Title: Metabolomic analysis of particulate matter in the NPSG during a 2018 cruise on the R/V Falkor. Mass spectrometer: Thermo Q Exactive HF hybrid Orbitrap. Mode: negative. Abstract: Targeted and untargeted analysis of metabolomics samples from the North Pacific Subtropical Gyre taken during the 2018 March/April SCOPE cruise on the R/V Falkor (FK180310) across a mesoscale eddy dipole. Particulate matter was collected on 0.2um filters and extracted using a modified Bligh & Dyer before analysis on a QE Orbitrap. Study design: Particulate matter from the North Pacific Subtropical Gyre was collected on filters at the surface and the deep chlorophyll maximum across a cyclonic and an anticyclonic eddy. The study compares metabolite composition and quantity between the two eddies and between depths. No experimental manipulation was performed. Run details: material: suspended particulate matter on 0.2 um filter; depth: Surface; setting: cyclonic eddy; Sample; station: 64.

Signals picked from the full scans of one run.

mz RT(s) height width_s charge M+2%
203.093 1156 1.8e5 7 - -
459.842 1156 1.2e5 6 - -
110.024 1156 1.1e5 19 - -
225.089 1156 1.1e5 11 - -
142.040 1156 1.0e5 8 - -
232.084 1156 8.3e4 11 - -
153.030 1156 7.7e4 8 - -
333.880 1157 1.6e5 32 - -
60.979 1157 1.2e5 8 - -
107.037 1157 9.7e4 7 - -
60.983 1158 6.9e5 6 - -
277.130 1158 1.2e5 20 - -
311.891 1158 1.2e5 11 - -
557.816 1158 1.1e5 9 - -
158.035 1158 9.3e4 8 - -
128.034 1158 9.3e4 5 - -
590.803 1158 8.5e4 8 - -
364.873 1159 1.9e5 7 - -
397.859 1159 1.5e5 10 - -
76.003 1159 1.5e5 23 - -
188.057 1159 1.5e5 7 - -
219.088 1159 1.1e5 23 - -
484.838 1159 1.0e5 8 - -
217.073 1159 8.6e4 7 - -
439.844 1159 8.2e4 7 - -
60.869 1160 5.7e5 9 - -
61.017 1160 5.6e5 7 - -
60.967 1160 5.5e5 7 - -
336.889 1160 2.8e5 10 - -
462.850 1160 2.3e5 11 - -
61.036 1160 1.7e5 18 - -
87.019 1160 1.2e5 18 - -
537.821 1160 1.1e5 6 - -
495.836 1161 1.7e5 9 - -
548.818 1161 1.5e5 7 - -
568.814 1161 1.5e5 8 - -
108.039 1161 1.3e5 20 - -
389.871 1162 2.1e5 11 - -
156.056 1162 1.5e5 6 - -
417.856 1162 1.2e5 7 - -
